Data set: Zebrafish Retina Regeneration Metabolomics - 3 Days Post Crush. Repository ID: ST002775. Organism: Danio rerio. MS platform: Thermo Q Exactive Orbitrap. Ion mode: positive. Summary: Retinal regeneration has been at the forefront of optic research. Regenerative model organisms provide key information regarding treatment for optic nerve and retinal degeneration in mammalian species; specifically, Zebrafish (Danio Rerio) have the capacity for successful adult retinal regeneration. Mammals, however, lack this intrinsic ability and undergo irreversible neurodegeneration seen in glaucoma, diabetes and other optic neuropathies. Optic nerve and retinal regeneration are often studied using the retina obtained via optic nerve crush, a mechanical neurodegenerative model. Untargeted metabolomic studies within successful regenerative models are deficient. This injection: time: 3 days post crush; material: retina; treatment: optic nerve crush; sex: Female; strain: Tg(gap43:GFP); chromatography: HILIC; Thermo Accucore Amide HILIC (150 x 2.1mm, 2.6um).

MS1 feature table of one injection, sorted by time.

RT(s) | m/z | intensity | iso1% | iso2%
278 | 260.075 | 2.9e6 | 11 | -
278 | 256.850 | 1.6e6 | 33 | -
278 | 276.049 | 8.8e5 | - | -
278 | 134.118 | 7.2e5 | - | -
278 | 220.025 | 5.9e5 | - | -
278 | 242.007 | 4.5e5 | - | -
278 | 106.087 | 4.2e5 | - | -
278 | 244.154 | 4.0e5 | - | -
278 | 186.112 | 3.6e5 | - | -
278 | 249.061 | 3.5e5 | - | -
278 | 406.785 | 3.0e5 | - | -
278 | 151.061 | 2.9e5 | - | -
278 | 407.286 | 2.5e5 | - | -
278 | 262.140 | 2.5e5 | - | -
278 | 253.180 | 2.5e5 | - | -
278 | 134.071 | 2.1e5 | - | -
278 | 128.071 | 2.1e5 | - | -
278 | 338.341 | 1.8e5 | - | -
279 | 384.772 | 3.3e6 | 44 | -
279 | 79.022 | 2.7e6 | - | -
279 | 172.101 | 2.5e6 | - | -
279 | 188.068 | 1.2e6 | - | -
279 | 168.088 | 1.2e6 | - | -
279 | 97.075 | 7.5e5 | - | -
279 | 193.085 | 4.9e5 | - | -
279 | 211.996 | 4.0e5 | - | -
279 | 392.287 | 3.2e5 | - | -
279 | 158.154 | 2.5e5 | - | -
279 | 139.052 | 2.5e5 | - | -
279 | 215.067 | 2.4e5 | - | -
279 | 251.046 | 1.6e5 | - | -
280 | 216.070 | 3.0e6 | - | -
280 | 351.243 | 1.6e6 | 62 | -
280 | 202.033 | 1.2e6 | - | -
280 | 218.046 | 1.1e6 | - | -
280 | 172.112 | 9.9e5 | - | -
280 | 262.177 | 9.4e5 | - | -
280 | 103.055 | 8.8e5 | - | -
280 | 526.361 | 6.5e5 | - | -
280 | 240.027 | 6.1e5 | - | -
